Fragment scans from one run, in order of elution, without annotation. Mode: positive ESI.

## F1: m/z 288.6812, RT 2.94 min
peak	mz	Relative intensity
1	70.0635	0.14
2	86.0991	0.13
3	110.0719	1.00
4	111.0741	0.10
5	116.0697	0.23
6	121.0817	0.07
7	123.0605	0.06
8	138.0648	0.12
9	138.1172	0.06
10	161.0784	0.06
11	178.1318	0.50
12	179.1326	0.13
13	206.1257	0.10
14	220.1242	0.06
15	223.1529	0.76
16	224.1584	0.07
17	229.1651	0.17
18	251.1499	0.10

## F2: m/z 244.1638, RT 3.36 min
peak	mz	Relative intensity
1	128.0454	0.11
2	129.1078	0.10
3	130.0874	0.12
4	146.0561	0.09
5	159.0670	1.00
6	160.0790	0.23
7	168.0823	0.08
8	172.0767	0.19
9	175.0633	0.14
10	184.0807	0.08
11	185.0804	0.23
12	198.0925	0.07
13	200.1115	0.09
14	210.0882	0.09
15	211.0871	0.21
16	212.0977	0.11
17	215.1275	0.09
18	242.1582	0.07

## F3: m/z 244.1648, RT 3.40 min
peak	mz	Relative intensity
1	70.0688	0.08
2	130.0611	0.07
3	131.0634	0.09
4	158.0637	0.10
5	159.0691	1.00
6	168.0658	0.06
7	172.0752	0.11
8	173.0855	0.08
9	175.0590	0.15
10	183.0704	0.06
11	184.0765	0.15
12	186.0809	0.05
13	187.1026	0.06
14	190.0524	0.07
15	210.0975	0.11
16	211.0965	0.05
17	218.1464	0.06
18	242.1484	0.09

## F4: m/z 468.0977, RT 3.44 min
peak	mz	Relative intensity
1	101.9888	0.06
2	207.0574	0.08
3	225.0713	0.11
4	226.0783	0.05
5	244.1569	0.10
6	247.0470	1.00
7	248.0609	0.05
8	253.0462	0.27
9	255.0446	0.10
10	262.0414	0.05
11	263.0432	0.04
12	273.0542	0.12
13	274.0627	0.05
14	277.0464	0.06
15	291.0724	0.06
16	337.2556	0.07
17	353.0965	0.06
18	412.2811	0.12

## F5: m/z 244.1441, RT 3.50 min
peak	mz	Relative intensity
1	116.0500	0.10
2	131.0704	0.25
3	144.0446	0.09
4	146.0558	0.09
5	159.0659	1.00
6	160.0689	0.17
7	162.0570	0.26
8	172.0760	0.25
9	173.0838	0.15
10	175.0595	0.14
11	176.0749	0.10
12	183.0676	0.11
13	184.0718	0.39
14	186.0556	0.30
15	187.0673	0.11
16	216.1020	0.11
17	227.1235	0.10
18	242.1514	0.12

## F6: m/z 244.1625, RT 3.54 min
peak	mz	Relative intensity
1	89.9015	0.11
2	105.0559	0.13
3	130.0516	0.11
4	131.0633	0.09
5	145.0486	0.09
6	146.0636	0.12
7	156.0824	0.13
8	159.0690	1.00
9	172.0712	0.36
10	173.0835	0.22
11	174.0426	0.09
12	176.0919	0.11
13	184.0762	0.42
14	185.0851	0.11
15	186.0623	0.47
16	203.0888	0.10
17	212.1068	0.14
18	242.1481	0.09

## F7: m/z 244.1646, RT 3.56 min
peak	mz	Relative intensity
1	130.0654	0.09
2	145.0486	0.13
3	156.0786	0.09
4	159.0676	1.00
5	167.0627	0.10
6	168.0739	0.10
7	172.0784	0.23
8	174.0541	0.10
9	175.0600	0.10
10	183.0615	0.19
11	184.0752	0.32
12	185.0851	0.16
13	186.0873	0.09
14	187.0936	0.09
15	189.0780	0.08
16	198.0933	0.09
17	199.0917	0.10
18	212.1068	0.13

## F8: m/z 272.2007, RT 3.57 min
peak	mz	Relative intensity
1	102.0916	0.04
2	123.1170	0.05
3	158.0583	0.05
4	159.0688	0.34
5	160.0756	0.18
6	172.0760	0.24
7	173.0698	0.07
8	173.9417	0.04
9	174.0846	0.05
10	183.0701	0.05
11	184.0770	0.26
12	185.0804	0.24
13	186.0888	0.09
14	188.0714	0.05
15	191.0551	0.05
16	229.1647	0.07
17	270.1846	0.33
18	272.2012	1.00

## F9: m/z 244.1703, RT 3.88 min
peak	mz	Relative intensity
1	96.0775	0.02
2	146.0619	0.07
3	158.0615	0.02
4	159.0683	0.73
5	160.0746	0.12
6	168.0771	0.03
7	172.0749	0.22
8	173.0808	0.05
9	175.0633	0.15
10	176.0663	0.03
11	184.0752	0.23
12	185.0827	0.10
13	188.0655	0.04
14	198.0908	0.03
15	201.1132	0.03
16	240.1384	0.03
17	242.1519	0.14
18	244.1698	1.00

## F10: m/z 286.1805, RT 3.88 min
peak	mz	Relative intensity
1	159.0664	0.37
2	162.0549	0.29
3	172.0735	0.13
4	175.0577	0.11
5	183.0653	0.11
6	184.0749	0.33
7	185.0772	0.09
8	186.0644	0.11
9	188.0721	0.13
10	198.0926	0.33
11	199.0974	0.10
12	200.0743	0.11
13	212.1085	0.13
14	240.1384	0.11
15	268.1671	0.13
16	270.1826	0.38
17	284.2012	0.11
18	286.1789	1.00

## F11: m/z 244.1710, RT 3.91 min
peak	mz	Relative intensity
1	130.0630	0.02
2	131.0674	0.02
3	158.0594	0.05
4	159.0682	0.64
5	160.0732	0.09
6	168.0815	0.06
7	172.0763	0.16
8	175.0591	0.05
9	184.0728	0.30
10	185.0798	0.12
11	186.0871	0.03
12	199.0938	0.03
13	242.1518	0.19
14	244.1707	1.00

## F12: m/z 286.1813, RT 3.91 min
peak	mz	Relative intensity
1	146.0587	0.10
2	159.0667	0.80
3	162.0618	0.14
4	172.0781	0.23
5	175.0655	0.32
6	183.0675	0.17
7	184.0731	0.43
8	185.0834	0.16
9	186.0759	0.25
10	188.0714	0.30
11	197.0843	0.20
12	198.0901	0.42
13	201.0801	0.13
14	212.1058	0.18
15	213.1164	0.10
16	270.1823	0.10
17	284.2043	0.13
18	286.1798	1.00

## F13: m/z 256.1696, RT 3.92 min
peak	mz	Relative intensity
1	146.0600	0.14
2	156.0824	0.14
3	158.0604	0.13
4	159.0680	0.60
5	162.0541	0.29
6	174.0537	0.17
7	175.0595	0.64
8	183.0679	0.38
9	184.0768	1.00
10	185.0778	0.30
11	186.0578	0.32
12	188.0715	0.18
13	198.0923	0.88
14	199.0986	0.14
15	200.0716	0.20
16	212.1115	0.21
17	254.1562	0.16
18	256.1732	0.27

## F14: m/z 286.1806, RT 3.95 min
peak	mz	Relative intensity
1	146.0580	0.18
2	158.0604	0.16
3	159.0692	0.61
4	160.0766	0.14
5	162.0549	0.24
6	172.0766	0.22
7	173.0788	0.12
8	175.0630	0.56
9	183.0777	0.12
10	184.0761	0.36
11	185.0800	0.22
12	186.0831	0.11
13	188.0705	0.14
14	197.0923	0.10
15	198.0921	0.46
16	240.1390	0.09
17	270.1884	0.13
18	286.1795	1.00

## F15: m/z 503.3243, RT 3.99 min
peak	mz	Relative intensity
1	135.1149	0.05
2	144.0296	0.08
3	183.0963	0.03
4	195.1030	0.03
5	225.1782	0.05
6	242.1484	0.05
7	244.1688	1.00
8	245.1722	0.17
9	246.1721	0.09
10	253.1717	0.03
11	257.1017	0.04
12	260.1610	0.28
13	261.1783	0.04
14	319.1476	0.03
15	320.1049	0.03
16	368.1657	0.04
17	384.1118	0.03
18	463.1618	0.04

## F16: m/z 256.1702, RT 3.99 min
peak	mz	Relative intensity
1	116.0502	0.18
2	146.0561	0.29
3	158.0618	0.33
4	159.0729	0.18
5	172.0723	0.21
6	173.0762	0.16
7	174.0512	0.21
8	175.0601	0.80
9	176.0767	0.17
10	184.0830	0.38
11	186.0552	1.00
12	188.0717	0.20
13	189.0870	0.14
14	198.0969	0.24
15	200.0665	0.18
16	202.0911	0.14
17	212.1071	0.15
18	214.0834	0.14

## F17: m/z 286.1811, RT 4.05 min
peak	mz	Relative intensity
1	144.0429	0.12
2	146.0630	0.10
3	158.0563	0.14
4	159.0665	0.46
5	160.0708	0.08
6	162.0572	0.30
7	172.0775	0.25
8	174.0542	0.07
9	175.0609	0.44
10	183.0672	0.11
11	184.0769	0.48
12	185.0809	0.08
13	186.0534	0.25
14	188.0698	0.08
15	198.0895	0.51
16	199.0975	0.09
17	270.1805	0.06
18	286.1788	1.00

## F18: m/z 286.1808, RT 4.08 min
peak	mz	Relative intensity
1	145.0565	0.09
2	146.0603	0.14
3	158.0567	0.27
4	159.0697	0.89
5	160.0798	0.14
6	162.0547	0.34
7	172.0780	0.17
8	175.0618	0.55
9	176.0697	0.10
10	183.0674	0.13
11	184.0735	0.52
12	185.0815	0.25
13	186.0770	0.10
14	188.0672	0.17
15	198.0889	0.58
16	199.0908	0.10
17	270.1801	0.10
18	286.1775	1.00

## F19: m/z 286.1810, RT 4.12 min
peak	mz	Relative intensity
1	146.0575	0.15
2	158.0599	0.19
3	159.0681	1.00
4	160.0746	0.16
5	162.0558	0.16
6	172.0757	0.33
7	175.0624	0.57
8	176.0679	0.19
9	183.0678	0.21
10	184.0763	0.56
11	185.0788	0.24
12	186.0853	0.19
13	188.0722	0.10
14	198.0904	0.74
15	199.0963	0.13
16	212.1088	0.15
17	284.2020	0.11
18	286.1827	1.00

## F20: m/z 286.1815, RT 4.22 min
peak	mz	Relative intensity
1	130.0667	0.08
2	146.0621	0.08
3	158.0597	0.18
4	159.0665	0.62
5	160.0731	0.13
6	162.0544	0.21
7	172.0764	0.22
8	174.0545	0.08
9	175.0642	0.22
10	183.0670	0.09
11	184.0754	0.36
12	185.0836	0.20
13	186.0852	0.16
14	198.0901	0.49
15	199.0971	0.11
16	200.1062	0.07
17	212.1120	0.08
18	286.1816	1.00

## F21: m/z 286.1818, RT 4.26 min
peak	mz	Relative intensity
1	146.0595	0.09
2	158.0593	0.18
3	159.0685	0.60
4	160.0741	0.07
5	162.0564	0.14
6	172.0762	0.23
7	175.0634	0.28
8	183.0680	0.12
9	184.0766	0.39
10	185.0823	0.12
11	186.0848	0.19
12	188.0698	0.13
13	198.0922	0.41
14	199.0945	0.08
15	226.1199	0.07
16	240.1400	0.07
17	284.1972	0.08
18	286.1804	1.00

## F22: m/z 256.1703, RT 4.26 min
peak	mz	Relative intensity
1	138.1398	0.08
2	143.0750	0.06
3	158.0617	0.06
4	159.0668	0.93
5	168.0842	0.20
6	169.0921	0.07
7	172.0754	0.67
8	173.0772	0.24
9	174.0749	0.07
10	175.0640	0.86
11	184.0734	0.47
12	185.0829	0.34
13	186.0577	0.98
14	187.0591	0.07
15	198.0896	0.19
16	200.0701	0.16
17	201.0776	0.08
18	256.1684	1.00

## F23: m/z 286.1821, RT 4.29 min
peak	mz	Relative intensity
1	130.0655	0.09
2	158.0606	0.13
3	159.0689	0.54
4	160.0731	0.09
5	162.0556	0.26
6	172.0762	0.15
7	175.0629	0.24
8	183.0700	0.22
9	184.0757	0.43
10	185.0827	0.17
11	188.0743	0.10
12	198.0924	0.50
13	199.0962	0.14
14	200.0735	0.07
15	212.1063	0.07
16	240.1386	0.09
17	284.2014	0.10
18	286.1821	1.00

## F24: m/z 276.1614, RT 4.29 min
peak	mz	Relative intensity
1	146.0580	0.12
2	147.0681	0.16
3	159.0695	0.24
4	160.0703	0.05
5	162.0553	0.05
6	172.0757	0.06
7	173.0801	0.03
8	175.0631	0.91
9	176.0680	0.08
10	178.0459	0.04
11	186.0944	0.05
12	188.0696	0.10
13	189.0753	0.07
14	202.0875	0.06
15	216.1013	0.04
16	273.2060	0.18
17	274.1837	1.00
18	276.1648	0.16

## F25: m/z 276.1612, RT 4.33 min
peak	mz	Relative intensity
1	146.0601	0.06
2	147.0699	0.09
3	158.0574	0.04
4	159.0688	0.29
5	160.0710	0.12
6	161.0725	0.05
7	162.0557	0.06
8	172.0763	0.09
9	173.0818	0.08
10	175.0642	0.68
11	176.0669	0.08
12	186.0921	0.13
13	188.0722	0.14
14	202.0877	0.12
15	230.1179	0.04
16	273.2039	0.16
17	274.1819	1.00
18	276.1618	0.25

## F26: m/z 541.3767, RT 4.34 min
peak	mz	Relative intensity
1	185.0811	0.03
2	186.0927	0.04
3	193.2024	0.03
4	270.1875	1.00
5	271.1916	0.24
6	272.2014	0.76
7	273.2042	0.15
8	284.1937	0.05
9	286.1795	0.05

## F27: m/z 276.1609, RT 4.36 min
peak	mz	Relative intensity
1	146.0596	0.08
2	147.0697	0.07
3	159.0701	0.24
4	160.0689	0.12
5	162.0576	0.10
6	172.0766	0.07
7	173.0771	0.06
8	174.0634	0.05
9	175.0609	0.67
10	176.0698	0.07
11	186.0918	0.08
12	188.0713	0.23
13	189.0805	0.06
14	202.0862	0.13
15	230.1306	0.03
16	273.2060	0.35
17	274.1855	1.00
18	276.1643	0.11

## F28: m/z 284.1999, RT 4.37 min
peak	mz	Relative intensity
1	146.0577	0.18
2	158.0604	0.27
3	159.0669	0.88
4	160.0755	0.27
5	162.0550	0.21
6	172.0756	0.43
7	173.0842	0.14
8	174.0553	0.22
9	175.0633	0.25
10	176.0703	0.17
11	183.0672	0.17
12	184.0755	1.00
13	185.0813	0.20
14	186.0555	0.27
15	196.0776	0.14
16	198.0924	0.97
17	212.1057	0.16
18	284.1986	0.36

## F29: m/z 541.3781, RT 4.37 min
peak	mz	Relative intensity
1	270.1863	1.00
2	271.1869	0.17
3	272.2016	0.75
4	273.2086	0.10
5	274.2119	0.04
6	286.1837	0.04

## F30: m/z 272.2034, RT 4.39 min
peak	mz	Relative intensity
1	130.0652	0.02
2	158.0616	0.02
3	159.0692	0.50
4	160.0728	0.10
5	168.0815	0.06
6	172.0769	0.21
7	173.0818	0.05
8	175.0646	0.02
9	184.0764	0.32
10	185.0832	0.22
11	186.0899	0.07
12	198.0916	0.03
13	199.0967	0.02
14	270.1875	0.45
15	272.2030	1.00

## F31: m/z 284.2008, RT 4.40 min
peak	mz	Relative intensity
1	146.0634	0.30
2	158.0589	0.22
3	159.0682	0.93
4	160.0756	0.21
5	162.0558	0.16
6	172.0767	0.34
7	175.0621	0.45
8	176.0706	0.17
9	183.0674	0.17
10	184.0771	0.43
11	185.0841	0.21
12	186.0619	0.23
13	188.0711	0.26
14	198.0910	1.00
15	226.1232	0.15
16	240.1384	0.25
17	268.1735	0.14
18	284.2002	0.47

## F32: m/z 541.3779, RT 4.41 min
peak	mz	Relative intensity
1	270.1860	1.00
2	271.1928	0.10
3	272.2012	0.91
4	273.2060	0.19

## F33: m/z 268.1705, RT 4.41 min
peak	mz	Relative intensity
1	159.0689	0.30
2	160.0745	0.05
3	168.0830	0.15
4	172.0759	0.16
5	173.0789	0.04
6	184.0769	1.00
7	185.0832	0.58
8	186.0903	0.14
9	198.0915	0.09
10	199.0952	0.04

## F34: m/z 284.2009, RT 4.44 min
peak	mz	Relative intensity
1	146.0616	0.20
2	158.0618	0.30
3	159.0678	0.88
4	160.0743	0.14
5	162.0551	0.28
6	172.0761	0.26
7	174.0544	0.22
8	175.0630	0.43
9	183.0686	0.32
10	184.0754	0.92
11	185.0835	0.22
12	186.0607	0.36
13	188.0713	0.13
14	198.0910	1.00
15	202.0846	0.13
16	226.1253	0.19
17	240.1378	0.14
18	284.1992	0.44

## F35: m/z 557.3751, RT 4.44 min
peak	mz	Relative intensity
1	70.0634	0.04
2	159.0909	0.03
3	185.0851	0.06
4	226.1162	0.04
5	235.1667	0.03
6	270.1851	1.00
7	271.1844	0.21
8	272.1999	0.50
9	273.2047	0.15
10	284.2032	0.07
11	286.1771	0.63
12	287.1862	0.12
13	288.1976	0.45
14	289.2004	0.16
15	485.7628	0.05

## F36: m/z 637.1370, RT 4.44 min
peak	mz	Relative intensity
1	175.0615	0.28
2	181.0748	0.16
3	257.1524	0.14
4	260.1674	1.00
5	274.9199	0.15
6	275.9177	0.13
7	276.9279	0.18
8	289.0146	0.20
9	294.9405	0.39
10	307.0110	0.31
11	333.9956	0.37
12	363.1556	0.13
13	413.0961	0.15
14	452.0893	0.13
15	453.1742	0.20
16	459.1028	0.14
17	536.0843	0.36
18	538.0971	0.16

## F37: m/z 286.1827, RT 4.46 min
peak	mz	Relative intensity
1	146.0605	0.07
2	158.0605	0.15
3	159.0681	0.72
4	160.0733	0.10
5	162.0553	0.19
6	172.0754	0.26
7	175.0631	0.28
8	183.0675	0.15
9	184.0756	0.38
10	185.0827	0.15
11	186.0821	0.10
12	188.0692	0.09
13	198.0921	0.38
14	199.0966	0.08
15	212.1069	0.09
16	240.1381	0.07
17	284.2000	0.09
18	286.1817	1.00

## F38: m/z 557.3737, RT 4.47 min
peak	mz	Relative intensity
1	159.0670	0.09
2	160.0654	0.03
3	184.0722	0.03
4	197.0755	0.03
5	270.1851	0.89
6	271.1891	0.16
7	272.2013	0.68
8	273.2040	0.14
9	285.2090	0.04
10	286.1813	1.00
11	287.1879	0.14
12	288.1935	0.40
13	289.1957	0.05
14	468.5685	0.04

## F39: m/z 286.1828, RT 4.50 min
peak	mz	Relative intensity
1	146.0605	0.08
2	158.0607	0.14
3	159.0682	0.58
4	160.0730	0.07
5	162.0553	0.25
6	172.0770	0.17
7	174.0576	0.05
8	175.0625	0.29
9	176.0710	0.06
10	183.0673	0.13
11	184.0763	0.32
12	185.0827	0.12
13	188.0707	0.08
14	198.0909	0.44
15	199.0962	0.08
16	212.1066	0.08
17	284.2011	0.07
18	286.1808	1.00

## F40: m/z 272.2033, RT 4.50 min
peak	mz	Relative intensity
1	130.0658	0.01
2	147.0668	0.03
3	158.0607	0.01
4	159.0689	0.39
5	160.0714	0.05
6	168.0819	0.04
7	172.0767	0.17
8	173.0818	0.04
9	175.0628	0.06
10	184.0766	0.26
11	185.0833	0.17
12	186.0902	0.07
13	188.0728	0.02
14	198.0915	0.03
15	270.1870	0.41
16	272.2026	1.00

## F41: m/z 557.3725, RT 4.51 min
peak	mz	Relative intensity
1	162.0514	0.04
2	175.0518	0.03
3	184.0766	0.05
4	185.0821	0.04
5	186.0974	0.05
6	225.1496	0.04
7	227.0953	0.03
8	270.1868	1.00
9	271.1838	0.20
10	272.2032	0.73
11	273.2096	0.11
12	274.1890	0.03
13	284.2053	0.09
14	286.1778	0.83
15	287.1801	0.21
16	288.1936	0.37
17	289.2022	0.03
18	525.6036	0.04

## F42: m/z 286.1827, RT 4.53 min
peak	mz	Relative intensity
1	146.0596	0.08
2	158.0605	0.10
3	159.0684	0.81
4	160.0737	0.10
5	162.0554	0.19
6	172.0761	0.32
7	173.0821	0.07
8	175.0631	0.38
9	183.0680	0.12
10	184.0758	0.40
11	185.0811	0.12
12	188.0698	0.11
13	198.0916	0.55
14	199.0952	0.16
15	212.1053	0.07
16	240.1391	0.08
17	284.2005	0.28
18	286.1808	1.00

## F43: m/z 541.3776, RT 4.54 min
peak	mz	Relative intensity
1	270.1862	1.00
2	271.1890	0.14
3	272.2015	0.63
4	273.2040	0.09

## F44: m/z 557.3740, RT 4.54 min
peak	mz	Relative intensity
1	159.0643	0.03
2	160.0778	0.04
3	270.1852	1.00
4	271.1895	0.24
5	272.2049	0.61
6	273.2025	0.15
7	284.2010	0.24
8	285.2051	0.10
9	286.1824	0.61
10	287.1905	0.08
11	288.1933	0.27
12	289.2025	0.08
13	298.2186	0.05
14	316.6704	0.04

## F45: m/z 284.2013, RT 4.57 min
peak	mz	Relative intensity
1	130.0679	0.08
2	145.0518	0.09
3	146.0595	0.12
4	159.0675	0.75
5	160.0757	0.15
6	162.0561	0.13
7	172.0771	0.34
8	174.0559	0.16
9	175.0647	0.26
10	183.0670	0.13
11	184.0751	0.46
12	185.0813	0.08
13	186.0588	0.57
14	188.0708	0.11
15	198.0932	0.56
16	199.0963	0.13
17	212.1055	0.15
18	284.2010	1.00

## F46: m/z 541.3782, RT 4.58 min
peak	mz	Relative intensity
1	270.1870	0.76
2	271.1892	0.19
3	272.2023	1.00
4	273.2056	0.17

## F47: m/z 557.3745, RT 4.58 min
peak	mz	Relative intensity
1	159.0672	0.04
2	270.1858	0.63
3	271.1874	0.14
4	272.2017	1.00
5	273.2009	0.18
6	284.1957	0.09
7	286.1820	0.20
8	287.1857	0.10
9	288.1968	0.45
10	289.1998	0.06

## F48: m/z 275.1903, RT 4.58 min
peak	mz	Relative intensity
1	159.0692	0.20
2	160.0723	0.16
3	172.0767	0.10
4	173.0804	0.12
5	175.0633	0.04
6	272.2034	0.35
7	273.2063	1.00

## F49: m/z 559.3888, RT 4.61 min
peak	mz	Relative intensity
1	270.1855	0.34
2	271.1906	0.15
3	272.2028	1.00
4	273.2049	0.18
5	274.1859	0.03
6	288.1970	0.58
7	289.1993	0.10
8	290.1969	0.03
9	298.2267	0.06
10	456.2607	0.03

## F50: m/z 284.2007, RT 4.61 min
peak	mz	Relative intensity
1	146.0601	0.38
2	158.0579	0.13
3	159.0675	0.55
4	160.0721	0.15
5	162.0578	0.24
6	172.0747	0.39
7	173.0773	0.14
8	174.0566	0.20
9	175.0625	1.00
10	183.0724	0.13
11	184.0757	0.50
12	185.0871	0.12
13	186.0557	0.90
14	188.0693	0.29
15	189.0728	0.12
16	198.0925	0.28
17	200.0702	0.22
18	284.2020	0.97

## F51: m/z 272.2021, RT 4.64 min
peak	mz	Relative intensity
1	146.0613	0.01
2	158.0622	0.02
3	159.0679	0.34
4	160.0734	0.07
5	168.0816	0.05
6	172.0770	0.17
7	173.0786	0.06
8	175.0652	0.06
9	176.0770	0.01
10	183.0705	0.01
11	184.0756	0.23
12	185.0840	0.11
13	187.0566	0.01
14	188.0715	0.03
15	189.0811	0.01
16	270.1868	0.24
17	272.2009	1.00

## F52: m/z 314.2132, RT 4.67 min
peak	mz	Relative intensity
1	158.0607	0.08
2	159.0672	0.51
3	160.0758	0.13
4	162.0550	0.09
5	172.0763	0.28
6	173.0807	0.07
7	174.0531	0.07
8	175.0615	0.17
9	176.0717	0.05
10	184.0763	0.16
11	186.0898	0.09
12	188.0760	0.07
13	198.0925	0.06
14	210.0920	0.07
15	212.1099	0.06
16	216.1019	0.08
17	296.2021	0.08
18	314.2100	1.00

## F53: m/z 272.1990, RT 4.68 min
peak	mz	Relative intensity
1	146.0597	0.05
2	147.0693	0.04
3	158.0607	0.03
4	159.0673	0.40
5	160.0707	0.06
6	168.0798	0.04
7	172.0753	0.24
8	173.0821	0.07
9	175.0616	0.19
10	176.0691	0.03
11	184.0769	0.27
12	185.0813	0.21
13	186.0588	0.19
14	188.0778	0.06
15	198.0898	0.03
16	209.0546	0.03
17	270.1851	0.35
18	272.1992	1.00

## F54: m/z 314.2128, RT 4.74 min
peak	mz	Relative intensity
1	158.0598	0.09
2	159.0684	0.43
3	160.0739	0.08
4	162.0569	0.15
5	172.0768	0.31
6	173.0807	0.06
7	174.0590	0.07
8	175.0621	0.20
9	176.0701	0.08
10	184.0744	0.39
11	185.0814	0.09
12	186.0868	0.09
13	188.0727	0.10
14	196.0769	0.11
15	198.0918	0.12
16	296.2051	0.06
17	312.2008	0.10
18	314.2124	1.00

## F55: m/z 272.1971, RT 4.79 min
peak	mz	Relative intensity
1	104.0915	0.07
2	147.0714	0.09
3	159.0666	0.73
4	167.0759	0.07
5	168.0826	0.12
6	172.0776	0.22
7	173.0773	0.09
8	174.0430	0.09
9	175.0679	0.14
10	176.0755	0.09
11	184.0751	0.34
12	185.0821	0.14
13	186.0845	0.19
14	198.0945	0.11
15	200.0700	0.08
16	229.1268	0.07
17	270.1861	0.27
18	272.1974	1.00

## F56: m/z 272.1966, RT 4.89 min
peak	mz	Relative intensity
1	146.0567	0.07
2	147.0670	0.17
3	159.0641	0.40
4	172.0734	0.35
5	173.0855	0.06
6	175.0622	0.22
7	184.0746	0.18
8	185.0833	0.24
9	186.0640	0.09
10	188.0629	0.06
11	199.0580	0.09
12	228.1049	0.07
13	254.2479	0.08
14	258.1862	0.06
15	270.1867	0.29
16	270.3083	0.09
17	272.1987	1.00

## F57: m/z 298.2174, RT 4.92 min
peak	mz	Relative intensity
1	146.0561	0.02
2	159.0687	0.28
3	160.0756	0.03
4	168.0823	0.05
5	172.0757	0.16
6	173.0845	0.08
7	175.0618	0.03
8	183.0703	0.04
9	184.0747	0.22
10	185.0814	0.11
11	186.0899	0.05
12	188.0978	0.01
13	198.0934	0.02
14	199.0930	0.02
15	200.1005	0.02
16	242.1582	0.02
17	296.2005	0.04
18	298.2173	1.00

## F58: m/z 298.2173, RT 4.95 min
peak	mz	Relative intensity
1	158.0580	0.02
2	159.0694	0.29
3	160.0762	0.04
4	168.0799	0.04
5	170.0574	0.02
6	172.0758	0.26
7	173.0849	0.05
8	184.0764	0.28
9	185.0820	0.19
10	186.0907	0.12
11	187.0928	0.02
12	198.0907	0.05
13	199.0904	0.02
14	210.0934	0.02
15	212.1053	0.02
16	214.1246	0.02
17	296.1996	0.06
18	298.2162	1.00

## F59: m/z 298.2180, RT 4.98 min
peak	mz	Relative intensity
1	145.0525	0.01
2	158.0618	0.02
3	159.0689	0.28
4	160.0744	0.03
5	168.0812	0.04
6	172.0760	0.18
7	173.0790	0.02
8	183.0660	0.02
9	184.0765	0.25
10	185.0833	0.21
11	186.0898	0.09
12	198.0926	0.03
13	199.1001	0.02
14	210.0913	0.02
15	211.0932	0.01
16	212.1040	0.01
17	296.2025	0.04
18	298.2183	1.00

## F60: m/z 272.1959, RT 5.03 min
peak	mz	Relative intensity
1	121.1027	0.19
2	147.0669	0.13
3	159.0693	0.76
4	172.0806	0.34
5	174.0511	0.22
6	175.0614	0.36
7	176.0583	0.14
8	184.0761	0.43
9	185.0877	0.17
10	186.0659	0.28
11	188.0716	0.14
12	188.9905	0.12
13	198.0914	0.14
14	199.0939	0.15
15	208.2261	0.18
16	270.1877	0.64
17	270.3082	0.15
18	272.1970	1.00

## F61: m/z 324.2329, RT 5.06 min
peak	mz	Relative intensity
1	120.0459	0.19
2	159.0682	0.36
3	160.0765	0.19
4	172.0690	1.00
5	173.0795	0.30
6	178.0258	0.18
7	184.0784	0.73
8	185.0820	0.18
9	186.0229	0.22
10	186.0925	0.19
11	188.9993	0.22
12	190.0294	0.35
13	198.0915	0.56
14	199.0911	0.35
15	200.0952	0.22
16	215.0599	0.18
17	224.1035	0.17
18	297.1860	0.17

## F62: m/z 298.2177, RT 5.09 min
peak	mz	Relative intensity
1	158.0616	0.02
2	159.0670	0.23
3	160.0764	0.03
4	162.0551	0.01
5	168.0819	0.04
6	172.0773	0.14
7	173.0818	0.03
8	184.0743	0.35
9	185.0817	0.19
10	186.0870	0.05
11	198.0906	0.05
12	212.1068	0.02
13	214.1201	0.01
14	298.2165	1.00

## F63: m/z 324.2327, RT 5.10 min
peak	mz	Relative intensity
1	146.0489	0.06
2	159.0675	0.31
3	160.0787	0.09
4	171.0619	0.05
5	172.0767	0.32
6	173.0809	0.09
7	174.0846	0.05
8	176.0666	0.05
9	183.0615	0.08
10	184.0762	0.22
11	185.0806	0.19
12	190.0341	0.16
13	198.0905	0.43
14	199.0974	0.09
15	200.0996	0.06
16	201.1044	0.05
17	210.0972	0.11
18	324.2305	1.00

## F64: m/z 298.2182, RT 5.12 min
peak	mz	Relative intensity
1	159.0690	0.22
2	160.0748	0.01
3	168.0823	0.04
4	172.0751	0.14
5	173.0818	0.03
6	184.0755	0.28
7	185.0833	0.24
8	186.0899	0.06
9	198.0900	0.06
10	199.0955	0.02
11	214.1168	0.01
12	298.2173	1.00

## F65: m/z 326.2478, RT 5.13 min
peak	mz	Relative intensity
1	159.0690	0.32
2	160.0712	0.06
3	172.0769	0.48
4	173.0790	0.07
5	174.0452	0.04
6	183.0713	0.04
7	184.0747	0.18
8	185.0827	0.11
9	186.0918	0.14
10	196.0711	0.04
11	198.0904	0.17
12	199.0994	0.06
13	200.1039	0.04
14	210.0869	0.05
15	212.1045	0.04
16	256.1665	0.04
17	324.2299	0.55
18	326.2470	1.00

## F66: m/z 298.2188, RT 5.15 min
peak	mz	Relative intensity
1	159.0689	0.27
2	160.0741	0.03
3	168.0809	0.04
4	172.0765	0.17
5	173.0835	0.02
6	184.0763	0.33
7	185.0841	0.24
8	186.0896	0.07
9	187.0956	0.01
10	198.0911	0.04
11	199.0963	0.01
12	298.2187	1.00

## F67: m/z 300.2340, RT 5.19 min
peak	mz	Relative intensity
1	159.0679	0.30
2	160.0721	0.02
3	168.0799	0.02
4	172.0763	0.14
5	173.0831	0.03
6	184.0755	0.12
7	185.0831	0.07
8	186.0896	0.04
9	187.0946	0.01
10	198.0906	0.02
11	214.1196	0.01
12	298.2171	0.28
13	300.2335	1.00

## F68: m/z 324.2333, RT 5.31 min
peak	mz	Relative intensity
1	159.0695	0.21
2	160.0743	0.08
3	172.0753	0.44
4	173.0851	0.08
5	182.0988	0.04
6	183.0719	0.06
7	184.0756	0.22
8	185.0856	0.11
9	186.0939	0.08
10	196.0748	0.03
11	198.0940	0.21
12	199.0978	0.06
13	212.1072	0.03
14	214.1172	0.03
15	225.1185	0.04
16	238.1213	0.03
17	256.1830	0.03
18	324.2332	1.00

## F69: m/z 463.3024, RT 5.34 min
peak	mz	Relative intensity
1	146.0563	0.08
2	215.0977	0.18
3	237.0969	0.10
4	307.2030	0.07
5	335.1957	0.12
6	337.1591	0.07
7	377.1979	0.10
8	378.1889	0.11
9	391.6948	0.14
10	463.3025	1.00

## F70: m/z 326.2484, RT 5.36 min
peak	mz	Relative intensity
1	146.0382	0.02
2	159.0689	0.15
3	160.0733	0.04
4	172.0761	0.31
5	173.0826	0.08
6	174.0850	0.01
7	183.0720	0.02
8	184.0750	0.12
9	185.0876	0.02
10	186.0953	0.03
11	190.0262	0.02
12	198.0923	0.08
13	199.0945	0.04
14	238.1165	0.02
15	240.1393	0.01
16	256.1663	0.01
17	324.2331	0.25
18	326.2483	1.00

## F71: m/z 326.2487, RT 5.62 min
peak	mz	Relative intensity
1	146.0251	0.04
2	151.1528	0.04
3	159.0692	0.24
4	160.0812	0.05
5	172.0746	0.16
6	175.0699	0.04
7	184.0749	0.20
8	186.0911	0.10
9	190.0345	0.21
10	199.0973	0.05
11	209.0728	0.05
12	212.1068	0.04
13	213.1236	0.04
14	214.1166	0.06
15	224.0505	0.05
16	229.1454	0.05
17	296.1756	0.05
18	326.2459	1.00

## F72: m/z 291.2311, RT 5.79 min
peak	mz	Relative intensity
1	147.0669	0.09
2	158.0556	0.08
3	159.0670	0.07
4	172.0806	0.11
5	175.0596	0.22
6	176.0609	0.14
7	179.1161	0.08
8	182.1831	0.09
9	185.0945	0.09
10	198.0590	0.08
11	213.0829	0.05
12	230.1213	0.08
13	240.1390	0.07
14	288.1945	0.39
15	289.1977	1.00

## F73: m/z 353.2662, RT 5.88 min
peak	mz	Relative intensity
1	159.0707	0.39
2	160.0735	0.39
3	172.0750	1.00
4	173.0800	0.33
5	184.0773	0.32
6	186.0947	0.47
7	222.0519	0.27
8	231.1088	0.26
9	283.1697	0.21
10	284.1789	0.24
11	285.2113	0.31
12	314.2137	0.22
13	350.3471	0.19

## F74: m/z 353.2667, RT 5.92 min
peak	mz	Relative intensity
1	146.0635	0.15
2	159.0666	0.29
3	172.0747	1.00
4	173.0767	0.26
5	185.0849	0.12
6	186.0922	0.33
7	200.1093	0.17
8	212.0788	0.19
9	224.2031	0.18
10	242.1534	0.12
11	335.2296	0.18
12	353.2652	0.24

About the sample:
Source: Pseudomonas aeruginosa
Instrument: microTOF LC
Study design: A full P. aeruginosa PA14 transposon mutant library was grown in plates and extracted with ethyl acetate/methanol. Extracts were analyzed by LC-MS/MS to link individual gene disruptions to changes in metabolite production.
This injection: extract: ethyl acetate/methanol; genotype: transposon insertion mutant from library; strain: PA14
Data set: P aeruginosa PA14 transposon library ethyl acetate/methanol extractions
